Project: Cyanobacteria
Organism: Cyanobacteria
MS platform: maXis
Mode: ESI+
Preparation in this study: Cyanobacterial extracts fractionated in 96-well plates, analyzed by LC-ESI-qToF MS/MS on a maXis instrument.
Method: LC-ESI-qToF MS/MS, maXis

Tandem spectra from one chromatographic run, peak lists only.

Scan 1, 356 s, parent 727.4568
113.0664(85)
121.0983(79)
123.0489(87)
163.0729(87)
185.1027(105)
201.0881(91)
234.9073(83)
257.0366(101)
262.1707(93)
267.0465(142)
276.1485(107)
276.1717(95)
279.1798(101)
279.2364(97)
291.2090(97)
325.2266(79)
345.1937(81)
348.2921(81)
365.2572(81)
404.2409(89)
407.2250(91)
424.8429(87)
431.2957(89)
448.3014(93)
449.0376(91)
453.2863(123)
475.7238(109)
489.1048(83)
540.1370(87)
605.4413(93)
627.3759(115)
675.4901(87)
685.3752(87)
698.9372(89)
707.3445(85)
727.4545(999)

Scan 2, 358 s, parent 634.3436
134.0938(57)
142.0470(46)
191.1030(49)
209.0085(42)
222.2229(42)
225.1341(42)
231.1357(45)
247.0870(47)
266.0788(50)
269.1982(61)
280.1332(52)
303.2256(44)
315.1862(55)
317.2102(46)
333.1719(51)
337.1999(76)
339.2189(50)
352.6599(44)
355.1949(44)
369.1775(131)
403.1874(50)
423.5117(58)
468.1238(43)
472.1978(53)
484.9156(48)
496.2495(48)
521.2212(56)
522.2032(49)
534.6109(53)
535.2139(43)
545.7731(42)
550.6710(47)
557.8355(44)
587.3375(49)
631.3562(42)
634.3477(999)

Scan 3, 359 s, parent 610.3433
129.0599(85)
134.0931(166)
156.0792(95)
157.0827(91)
161.0918(91)
179.1058(79)
183.0643(75)
191.1112(91)
194.0444(89)
204.1028(89)
237.0328(103)
252.2351(85)
258.1485(517)
266.1795(75)
267.0797(97)
293.1491(165)
303.7804(83)
311.1584(93)
315.1982(75)
319.1540(87)
327.1901(77)
340.1891(207)
341.1940(105)
355.2330(188)
361.1312(91)
369.1063(79)
394.2494(85)
395.2222(79)
405.2611(101)
412.2054(108)
471.3073(83)
500.9515(83)
522.1986(91)
548.1704(126)
555.2999(89)
610.3450(999)

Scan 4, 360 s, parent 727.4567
57.0765(32)
109.0294(27)
121.0636(24)
179.1085(24)
215.0880(27)
264.2057(24)
284.2014(24)
309.1673(24)
319.6699(25)
335.2534(24)
341.1978(27)
344.1564(24)
354.2092(24)
357.2273(24)
437.2616(41)
439.2598(36)
449.2582(26)
453.3027(31)
455.2712(32)
485.2929(32)
493.1650(30)
509.7076(28)
613.1810(26)
637.2486(27)
637.2924(47)
639.0723(30)
648.1105(29)
665.2636(43)
666.2667(25)
678.1224(28)
684.2751(25)
685.2672(36)
693.3254(27)
693.7867(28)
723.5110(27)
727.4609(999)

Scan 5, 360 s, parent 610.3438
126.0233(50)
132.0802(51)
134.0958(58)
156.0789(93)
164.0585(56)
209.1007(54)
229.1062(137)
230.1068(51)
251.1048(67)
258.1487(390)
259.1513(124)
262.7519(57)
272.1319(56)
277.1325(58)
293.1534(68)
317.2073(72)
322.1842(55)
328.2351(55)
335.2315(54)
340.1778(60)
341.2640(62)
355.2259(110)
356.2364(55)
399.2527(51)
400.1361(50)
426.4538(50)
439.8748(57)
453.8344(54)
471.2988(58)
515.6835(50)
528.1969(60)
564.1196(56)
576.6830(51)
603.7204(51)
608.3850(55)
610.3431(999)

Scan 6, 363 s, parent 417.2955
95.0481(69)
109.8955(77)
121.1051(88)
147.1180(76)
160.1155(67)
163.0655(81)
175.1482(105)
176.0740(88)
199.0614(93)
200.1158(79)
212.9691(76)
219.0932(125)
223.0245(77)
249.1372(74)
260.1287(86)
263.0356(67)
293.1316(79)
307.1021(74)
313.2011(79)
317.2101(72)
321.2336(98)
339.2040(81)
356.7681(81)
358.2132(67)
359.2838(67)
371.1393(69)
379.3088(83)
381.2611(67)
385.2394(77)
385.2823(69)
399.3134(84)
404.1469(91)
414.3091(83)
415.2129(172)
415.3192(144)
417.2962(999)

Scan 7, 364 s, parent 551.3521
110.0375(71)
139.0433(96)
181.0635(75)
199.0980(71)
229.0512(62)
271.1348(66)
335.1766(65)
369.1866(71)
377.1143(86)
395.1984(62)
425.0901(63)
428.2845(75)
432.2852(75)
437.2653(91)
442.3091(74)
443.1868(71)
451.2936(63)
467.6501(69)
473.1893(65)
480.6735(66)
481.1492(72)
497.4561(63)
499.2600(81)
502.1415(68)
504.2828(66)
511.7224(68)
512.7630(65)
513.0469(66)
518.3260(68)
541.2304(69)
542.8151(87)
548.2706(69)
548.9022(63)
549.2901(201)
549.8258(77)
551.3566(999)

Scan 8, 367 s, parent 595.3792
65.0398(20)
170.1195(21)
176.0424(19)
181.1251(20)
197.1337(19)
205.9152(24)
207.1366(19)
234.1184(21)
237.0756(18)
244.1311(33)
276.9369(21)
280.2589(27)
320.1966(26)
336.0334(21)
351.1514(21)
355.2585(29)
357.3098(22)
358.8917(23)
367.2997(22)
373.1053(28)
375.1418(24)
378.8982(18)
402.0890(24)
414.2809(29)
457.8199(20)
467.1397(23)
481.2758(18)
503.2348(22)
507.2702(22)
509.2701(51)
509.3119(19)
524.2700(24)
537.1817(22)
566.4616(23)
573.7659(21)
595.3815(999)

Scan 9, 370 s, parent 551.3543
88.9775(34)
98.0321(31)
145.0680(33)
156.0761(57)
156.1134(31)
159.1194(32)
199.0911(50)
200.0985(36)
221.1376(30)
223.1103(33)
266.2826(33)
271.1505(35)
272.8870(34)
273.1139(33)
306.2266(32)
338.0020(33)
345.1233(34)
370.8778(33)
377.2005(31)
381.2758(33)
393.2451(31)
399.2156(42)
417.2912(31)
422.0618(34)
425.2036(69)
426.2017(30)
439.2057(34)
462.8535(31)
465.2368(44)
466.2440(31)
475.0379(32)
492.3408(35)
531.3057(46)
544.5680(30)
549.2570(37)
551.3531(999)

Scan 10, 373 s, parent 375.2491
147.0771(71)
167.1448(66)
178.9726(90)
181.1038(64)
215.0307(71)
217.1050(66)
221.0851(82)
234.2708(61)
242.9221(72)
245.9776(74)
247.0652(59)
263.0648(71)
263.1027(79)
269.0480(75)
282.2786(56)
300.3214(69)
301.1319(66)
304.1483(75)
309.0308(80)
313.7547(74)
315.2305(112)
329.2166(72)
330.2394(63)
333.1211(63)
336.1103(61)
336.2197(79)
339.7434(87)
355.2625(59)
358.2813(61)
359.2897(103)
368.1816(67)
369.1791(63)
371.2049(59)
373.1401(67)
373.2341(175)
375.2475(999)

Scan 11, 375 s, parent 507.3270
150.0659(13)
155.0413(11)
155.0681(36)
155.0884(12)
170.0878(13)
199.0980(11)
212.1335(14)
215.1094(12)
218.0767(12)
243.1234(19)
249.1656(11)
253.1019(12)
257.1201(12)
281.0092(11)
283.7719(13)
288.1845(11)
323.1309(12)
328.1376(13)
342.1505(11)
381.1854(28)
386.1973(12)
406.8542(12)
421.2202(29)
426.7208(13)
451.2683(16)
459.2692(13)
465.2593(14)
468.2715(12)
469.2951(40)
469.4381(12)
470.2911(12)
475.7856(12)
482.3026(13)
500.1188(13)
504.3384(18)
507.3301(999)

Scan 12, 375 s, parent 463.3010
56.9983(56)
111.0398(53)
114.0976(46)
137.0718(48)
143.0831(48)
149.1359(47)
167.0315(45)
179.0898(61)
186.0793(49)
199.0924(50)
214.0569(44)
221.1205(63)
228.0733(49)
237.1247(44)
243.1172(50)
246.0837(52)
274.2605(50)
278.1472(65)
283.1285(46)
291.2334(44)
303.2221(48)
331.1731(61)
335.3844(44)
338.1932(54)
341.2491(45)
377.1989(60)
379.7239(46)
381.1409(47)
389.1247(49)
391.2324(50)
401.0521(49)
402.2727(48)
427.2856(54)
443.3126(45)
447.0922(46)
463.3011(999)

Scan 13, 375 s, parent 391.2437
121.0964(65)
136.0461(80)
145.1020(60)
149.0436(60)
158.0270(63)
171.1153(94)
189.1654(67)
196.0542(80)
203.1003(92)
210.0918(92)
218.9063(65)
223.1049(75)
223.1406(60)
254.9132(73)
259.1187(87)
264.1408(84)
277.2152(61)
279.1921(58)
283.1821(67)
294.9373(68)
299.0636(73)
299.1600(68)
309.1812(92)
315.2299(65)
317.2113(65)
340.9734(85)
341.0800(77)
341.1131(84)
349.1700(51)
350.2085(82)
354.6736(82)
376.2761(61)
377.2818(70)
389.2325(56)
389.2747(162)
391.2422(999)

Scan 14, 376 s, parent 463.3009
114.0869(44)
128.0421(38)
135.0497(52)
142.0564(70)
159.1147(47)
173.1311(44)
177.0870(43)
199.0879(42)
213.1318(37)
219.0877(44)
232.1067(39)
251.1014(40)
272.1779(47)
283.1653(54)
283.1954(39)
288.8978(46)
305.2251(49)
309.2160(41)
314.3894(42)
315.1592(40)
320.2535(37)
339.0905(42)
362.2099(38)
373.0053(40)
377.1925(108)
401.1636(39)
401.2473(45)
401.9453(45)
411.2925(42)
412.2255(40)
423.1758(38)
427.2759(47)
444.8014(43)
446.3096(40)
461.2076(40)
463.3015(999)

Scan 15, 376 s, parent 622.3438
134.0945(53)
135.0844(54)
147.0673(63)
148.0804(54)
216.1373(90)
258.1104(52)
265.1348(51)
271.1086(54)
273.1279(57)
279.1571(61)
282.0879(62)
288.1607(49)
290.1732(71)
291.1688(66)
306.2169(49)
324.1477(48)
343.1967(61)
346.2417(52)
355.1623(124)
356.1697(128)
372.1908(63)
382.8524(62)
465.6808(49)
498.2092(60)
499.2399(49)
517.1440(51)
552.2693(49)
557.2666(64)
563.2449(61)
567.3146(51)
583.2973(54)
592.3113(56)
603.3336(51)
607.8594(60)
620.3361(130)
622.3442(999)

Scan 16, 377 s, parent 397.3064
103.9868(251)
121.0635(296)
135.0797(262)
148.1264(285)
151.1381(273)
156.1063(279)
157.0994(257)
159.1122(296)
165.0541(312)
172.0747(251)
199.0615(262)
199.1373(285)
211.1465(430)
215.1366(285)
229.1536(262)
239.1302(268)
250.1624(363)
257.2094(273)
276.0234(268)
299.1668(262)
299.2047(285)
319.2263(497)
333.9861(279)
339.0905(268)
346.2503(296)
349.2779(285)
352.2770(296)
352.3034(285)
361.2219(279)
363.2511(759)
367.2877(312)
379.3016(999)
380.2995(312)
383.2223(307)
395.3432(279)
397.3017(536)

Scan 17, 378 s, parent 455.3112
131.0872(50)
138.0923(57)
143.0858(49)
144.1042(62)
165.0902(49)
168.0856(50)
255.1393(50)
282.1202(196)
285.1790(51)
317.2374(50)
324.1484(55)
343.0463(50)
356.3368(47)
381.6702(57)
382.1370(48)
385.1310(47)
389.2392(51)
395.2891(73)
396.2999(48)
405.0687(51)
407.2205(48)
412.2991(52)
412.6831(47)
415.3298(47)
424.7545(52)
427.0917(48)
427.2645(61)
435.2852(99)
437.2806(62)
437.3452(69)
438.2964(57)
439.2810(59)
452.4156(52)
453.2410(94)
453.2999(408)
455.3133(999)

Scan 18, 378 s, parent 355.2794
111.9795(58)
117.0678(54)
121.0659(57)
128.1528(74)
159.0850(98)
167.1368(72)
184.1272(51)
191.0620(62)
196.1103(52)
197.0588(59)
209.0405(67)
212.9260(62)
217.0848(51)
227.1158(62)
243.2045(51)
264.1866(64)
273.1020(61)
273.8788(55)
285.1824(59)
288.9187(129)
289.1589(69)
319.0728(55)
321.1596(57)
321.9055(62)
323.2782(51)
324.0373(54)
341.2056(64)
351.6931(50)
353.1803(72)
353.2102(59)
353.2626(175)
355.2803(999)

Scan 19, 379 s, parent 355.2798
122.0535(34)
128.0627(37)
137.0582(32)
145.1023(31)
157.0157(42)
165.0903(87)
167.1399(32)
179.0342(34)
209.0262(32)
213.1120(32)
219.0629(31)
221.0529(46)
227.1249(29)
229.0758(38)
247.0813(31)
262.1687(33)
268.1645(45)
275.0924(34)
275.7332(32)
277.1860(37)
277.7927(37)
294.2137(39)
298.8888(37)
312.2235(54)
319.1653(32)
327.0036(34)
327.1872(37)
332.1017(32)
333.7942(33)
337.1918(32)
344.9365(35)
353.2675(171)
355.2827(999)

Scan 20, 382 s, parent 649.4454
178.0842(99)
183.1396(90)
189.0886(72)
214.1267(92)
230.0251(90)
239.1363(70)
263.1254(74)
294.1651(68)
323.1808(68)
331.2363(81)
341.2048(75)
346.2824(93)
354.1601(72)
355.2697(75)
365.2997(86)
370.9400(88)
375.2539(122)
392.1298(66)
415.2861(70)
440.7472(65)
452.3003(92)
458.6847(83)
481.7167(99)
483.3475(70)
487.2894(72)
518.0178(88)
563.3676(92)
580.2726(119)
583.7587(68)
589.3455(66)
604.8891(92)
611.1465(74)
636.4679(75)
646.4438(74)
647.3854(138)
649.4509(999)

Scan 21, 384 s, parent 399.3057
130.0728(76)
157.0978(75)
159.1225(104)
171.0270(75)
173.0973(177)
183.1157(78)
184.0974(90)
188.1268(76)
191.1044(82)
202.0835(92)
221.1289(87)
227.1547(76)
228.1427(87)
232.1048(76)
264.1379(80)
268.1773(87)
271.1534(227)
272.1657(76)
279.1974(106)
285.2191(114)
289.2298(80)
289.6802(90)
305.2464(78)
319.2245(397)
323.2207(88)
326.9961(80)
361.1808(78)
363.2545(116)
379.6778(94)
380.3064(76)
380.3930(83)
381.2776(163)
384.2719(87)
397.1939(142)
397.2981(88)
399.3058(999)

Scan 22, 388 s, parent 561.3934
111.0418(86)
120.8641(96)
140.0588(76)
161.1395(78)
187.1534(92)
211.1458(76)
218.1557(74)
231.0554(92)
253.0983(82)
263.1257(106)
263.1548(76)
265.1604(74)
279.1401(100)
318.1800(82)
364.8772(71)
368.8495(74)
371.2540(72)
381.4672(78)
398.2225(71)
410.9732(96)
418.1582(92)
425.2454(74)
428.7536(71)
453.2909(74)
453.3206(69)
472.8330(69)
479.1119(78)
490.2282(88)
510.0077(72)
513.8761(80)
515.9084(88)
532.2426(80)
538.3026(76)
546.2141(72)
559.2921(86)
561.3959(999)

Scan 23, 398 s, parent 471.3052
100.1186(69)
123.0802(79)
159.0046(72)
239.0876(88)
241.1633(71)
281.1898(85)
314.2065(71)
322.2018(76)
340.1475(72)
360.8784(116)
361.7107(76)
380.2949(99)
381.1998(76)
391.1853(80)
392.2489(76)
395.2900(106)
401.1245(72)
413.2007(88)
416.0295(71)
421.2135(72)
430.5165(88)
433.2713(77)
436.3126(83)
437.2961(157)
438.0071(71)
439.1617(71)
451.2822(99)
453.3046(378)
454.3029(157)
455.3016(83)
455.3456(79)
461.5333(79)
468.2799(117)
468.8051(83)
469.2922(563)
471.3074(999)

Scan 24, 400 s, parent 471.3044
138.0757(69)
217.0843(84)
234.0971(81)
243.0923(69)
256.1126(81)
272.1406(67)
278.1339(81)
286.1506(88)
296.8648(79)
298.0765(78)
302.1555(67)
312.8878(75)
314.2201(67)
317.1836(75)
331.2214(74)
337.1289(68)
338.1859(68)
361.1879(65)
375.2112(68)
381.7551(65)
393.1672(69)
398.1556(77)
408.7133(65)
416.8696(96)
432.2893(81)
436.3002(72)
452.3005(102)
453.2524(72)
453.2984(319)
454.3041(162)
456.2865(105)
459.3118(68)
468.3520(72)
469.2919(999)
469.4769(95)
471.3083(781)

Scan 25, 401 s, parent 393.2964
120.9976(79)
135.1142(79)
136.0900(79)
149.0287(123)
151.1085(108)
173.0999(84)
177.1053(114)
195.1249(242)
196.1277(77)
220.8863(83)
223.1105(75)
226.0514(92)
240.2145(84)
245.9650(73)
252.1492(75)
257.1963(73)
262.1773(110)
263.1385(73)
271.1573(75)
309.0896(81)
319.1285(75)
329.1834(73)
335.1214(101)
346.2152(79)
351.3055(83)
358.9552(83)
361.2829(75)
371.4188(79)
375.2870(77)
377.2834(261)
377.3281(116)
378.3360(97)
379.3161(110)
391.2371(107)
391.2636(136)
393.2997(999)

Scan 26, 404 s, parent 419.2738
111.0817(59)
135.0565(53)
153.1043(64)
156.1037(64)
180.1780(55)
182.1255(54)
183.1153(55)
221.1943(71)
223.0364(66)
225.0354(54)
235.0999(59)
237.1521(75)
245.2381(110)
246.1584(71)
258.2030(69)
259.1922(80)
275.1906(64)
282.9106(60)
291.1653(58)
298.1279(69)
301.2000(55)
323.1843(67)
343.1818(58)
344.2261(61)
351.3004(61)
354.0701(56)
355.2759(115)
360.2388(54)
371.2441(60)
390.2584(70)
395.6849(69)
399.7574(60)
408.2263(56)
411.0582(61)
417.2551(269)
419.2742(999)

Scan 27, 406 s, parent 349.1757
111.0800(83)
115.8604(88)
127.1461(96)
133.1023(98)
137.0952(79)
141.1612(79)
147.0312(98)
150.1327(101)
151.0931(347)
181.1198(83)
181.1948(96)
199.1879(77)
201.0829(77)
211.0420(103)
215.0511(85)
252.2521(109)
255.9470(103)
269.1488(81)
270.3129(94)
280.1691(90)
280.9592(77)
284.2617(75)
298.9398(77)
306.0986(77)
306.2101(79)
313.1238(96)
315.2628(79)
315.6613(77)
316.2698(77)
317.6698(92)
332.2953(83)
333.3008(406)
334.2999(139)
347.1943(100)
347.2522(77)
349.1752(999)

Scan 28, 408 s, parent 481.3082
173.0947(29)
215.1768(24)
237.8458(25)
279.1742(26)
313.1629(28)
323.2315(25)
337.7034(31)
344.2932(25)
345.1876(31)
368.0101(37)
371.8382(26)
393.4559(27)
413.2787(34)
432.0830(27)
433.6773(25)
434.0255(30)
434.8013(25)
437.3056(34)
437.3824(26)
439.2405(36)
439.2902(35)
440.2676(24)
443.3191(29)
450.2969(26)
451.2731(25)
458.7878(35)
463.2958(38)
469.2539(35)
472.7910(26)
473.2975(28)
477.2635(28)
477.3110(38)
478.3206(30)
479.2495(30)
479.2844(39)
481.3116(999)

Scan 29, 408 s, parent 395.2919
121.0997(158)
157.1006(338)
159.1200(204)
193.1032(204)
199.1095(279)
199.1460(242)
206.9994(158)
207.1082(220)
209.1267(169)
211.1111(183)
217.1942(212)
219.2091(309)
221.1356(271)
223.8848(164)
236.1147(177)
241.1663(161)
247.1507(212)
249.1626(220)
284.2049(156)
285.1862(303)
334.0739(177)
334.2310(210)
349.2551(346)
353.2998(158)
361.2924(175)
368.1934(161)
369.3154(172)
370.3231(166)
376.2968(193)
377.2840(999)
378.3303(255)
379.2990(451)
380.2956(177)
392.2921(156)
393.3004(440)
395.2949(932)

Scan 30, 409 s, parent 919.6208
111.0442(82)
135.0892(82)
158.9644(88)
176.0743(69)
187.1126(77)
234.0913(75)
240.9253(85)
283.1490(83)
283.2025(74)
287.1519(74)
292.3149(74)
341.1576(82)
349.2449(70)
361.2073(75)
379.2940(78)
395.2978(130)
435.2891(104)
442.3121(72)
453.2957(126)
454.3061(121)
455.3047(112)
460.3282(77)
469.2920(252)
471.3093(999)
472.3127(267)
473.3180(126)
476.3204(82)
481.3116(72)
484.3948(74)
564.2902(83)
578.2809(70)
635.1140(74)
647.7715(72)
763.9436(74)
916.6620(72)
919.6215(278)

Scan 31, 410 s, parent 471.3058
102.1057(42)
139.1159(45)
159.0293(40)
169.0826(47)
183.1207(48)
257.1071(46)
259.9040(38)
269.2011(40)
293.1315(47)
314.9576(39)
359.2308(40)
361.1989(42)
368.1620(40)
397.3072(49)
406.8722(41)
407.2296(41)
413.2945(65)
417.9021(40)
424.2776(43)
435.2766(101)
441.2778(45)
441.7839(50)
442.8178(46)
443.2918(56)
448.4437(40)
450.7902(41)
452.2239(39)
453.2980(183)
454.2999(140)
455.8202(54)
459.3113(39)
460.2502(40)
469.0970(41)
469.2920(301)
469.3673(67)
471.3057(999)

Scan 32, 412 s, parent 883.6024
173.0652(54)
207.1016(65)
211.0905(62)
223.0507(56)
237.1791(56)
261.1049(56)
343.2179(64)
359.1961(58)
372.2819(62)
374.2353(64)
393.1503(96)
415.2816(139)
416.2798(67)
421.2606(59)
421.5057(58)
425.2365(62)
433.2882(224)
449.2148(54)
451.2823(65)
453.2943(999)
453.3664(67)
454.2974(235)
455.3098(182)
456.3051(76)
456.3421(59)
465.0912(71)
469.2986(77)
471.3028(59)
487.8419(55)
529.3029(58)
603.2488(59)
604.3835(56)
727.3606(58)
778.4047(58)
791.4249(58)
861.2099(59)

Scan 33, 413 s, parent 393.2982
135.0788(12)
151.0744(18)
152.0876(12)
165.0909(15)
171.0657(12)
182.0181(13)
182.1094(14)
193.2162(12)
194.1325(16)
195.1243(57)
197.2263(20)
246.1990(14)
249.1277(15)
250.1592(12)
281.1525(13)
301.7991(12)
304.1514(12)
309.1599(14)
316.3190(12)
328.1481(14)
328.1878(13)
333.2733(15)
334.2685(15)
361.1536(13)
362.0468(13)
371.2033(18)
375.2913(100)
376.2906(35)
377.2840(48)
378.2909(29)
379.3049(33)
382.3331(13)
390.2856(17)
391.2350(16)
391.3271(14)
393.2997(999)

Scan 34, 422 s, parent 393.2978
117.1319(90)
119.0829(69)
133.1020(74)
145.0997(78)
156.0910(71)
157.1047(76)
165.0896(69)
172.1239(95)
179.0760(72)
183.1177(71)
195.1192(141)
201.1642(85)
209.1321(69)
241.1623(72)
249.0738(126)
258.2761(78)
265.1583(86)
266.1235(78)
278.1631(79)
321.2438(98)
333.1020(83)
348.1323(74)
349.2594(93)
351.3155(176)
355.2652(71)
369.2277(74)
369.3195(76)
373.2390(83)
375.2832(411)
376.2883(121)
377.2888(133)
377.3118(209)
378.9748(102)
382.7386(81)
390.3142(109)
393.2989(999)

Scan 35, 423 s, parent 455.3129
135.8674(93)
181.0930(122)
186.1064(79)
197.1258(89)
211.1056(96)
232.0916(75)
235.1398(77)
243.1730(79)
246.1680(79)
254.1257(77)
273.1494(86)
273.3351(86)
277.1158(89)
329.2165(103)
341.1792(87)
343.2116(87)
350.7525(93)
353.6586(114)
360.1674(98)
362.8466(80)
380.3080(84)
388.7204(77)
389.1796(82)
390.8423(82)
393.2918(100)
394.2731(82)
397.3090(124)
409.1360(80)
409.1843(79)
410.2680(87)
413.7748(79)
424.2698(77)
437.3013(131)
439.1610(84)
453.2953(536)
455.3119(999)

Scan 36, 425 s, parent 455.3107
157.1030(92)
198.1419(78)
201.1284(76)
225.0420(78)
226.9839(81)
250.9475(90)
264.1511(87)
291.1763(85)
304.1419(96)
320.2507(76)
326.2266(83)
328.7190(100)
341.2020(83)
364.2705(85)
366.4466(76)
371.2170(72)
373.1715(72)
378.4265(94)
386.4759(72)
392.2491(83)
393.1303(81)
395.9474(107)
400.0252(78)
413.3547(96)
415.7781(116)
422.1701(85)
433.2674(74)
435.2678(76)
437.2975(168)
439.1077(81)
441.2701(102)
441.3408(94)
452.3325(102)
453.0637(81)
453.2951(205)
455.3134(999)

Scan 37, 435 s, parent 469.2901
113.0262(40)
127.9135(38)
161.0560(50)
169.0850(44)
173.0968(47)
175.1084(39)
179.1187(38)
231.1218(47)
243.7440(49)
262.9254(38)
263.2418(46)
296.1993(45)
298.1275(53)
349.1694(37)
357.1662(39)
368.2037(51)
388.6803(45)
401.2267(44)
412.4592(54)
413.2732(39)
414.2635(38)
423.7279(43)
425.2986(48)
427.3204(51)
429.3154(43)
431.2802(77)
435.1735(40)
440.7299(57)
449.2866(45)
455.2760(49)
466.5336(82)
467.2619(86)
467.2914(98)
467.5373(32)
469.2908(999)

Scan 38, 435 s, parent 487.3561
97.0984(94)
179.0974(67)
203.1821(99)
209.7626(71)
229.1291(66)
246.1894(85)
258.1675(62)
259.1662(71)
277.1749(76)
280.9153(67)
314.1559(76)
314.7913(66)
315.1834(75)
317.1901(67)
332.6882(78)
339.1302(85)
375.2617(75)
381.3306(87)
416.4097(106)
416.7104(89)
417.2916(64)
428.8606(101)
435.2939(67)
436.7568(94)
446.8641(69)
458.2323(82)
468.2692(78)
468.3640(64)
469.3078(80)
474.3228(90)
475.2856(71)
484.2837(76)
484.7583(90)
485.2765(64)
485.3502(124)
487.3563(999)

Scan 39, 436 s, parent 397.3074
143.0855(108)
156.0939(95)
161.0953(65)
169.0750(70)
169.0961(69)
173.0961(244)
183.1145(133)
185.1301(65)
189.7735(73)
192.1113(108)
193.1930(241)
194.2032(73)
198.1414(67)
201.1319(78)
209.1288(109)
217.1254(70)
225.1221(101)
231.1343(82)
233.1570(75)
288.2182(69)
295.2072(68)
296.8819(101)
314.2588(75)
337.1983(65)
337.2849(68)
340.3011(70)
342.1909(68)
345.0502(73)
351.3059(108)
362.7669(74)
369.3184(83)
373.1902(72)
379.2995(580)
380.3013(241)
395.2941(108)
397.3083(999)

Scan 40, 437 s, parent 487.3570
156.9704(90)
159.0846(132)
191.1029(82)
195.0993(72)
207.0964(90)
229.0903(78)
273.1446(72)
288.9350(88)
314.7600(96)
320.2464(72)
323.2167(88)
329.1803(74)
331.2672(86)
333.2990(82)
345.6605(92)
354.8760(104)
366.7354(88)
374.1786(88)
377.1722(94)
398.2429(84)
418.9161(100)
431.8796(76)
438.6647(104)
447.2751(94)
449.3043(86)
450.7821(100)
452.2944(82)
455.3023(92)
459.3885(88)
463.2873(76)
467.3273(102)
473.7862(110)
474.3279(74)
485.2443(74)
485.2925(90)
487.3579(999)
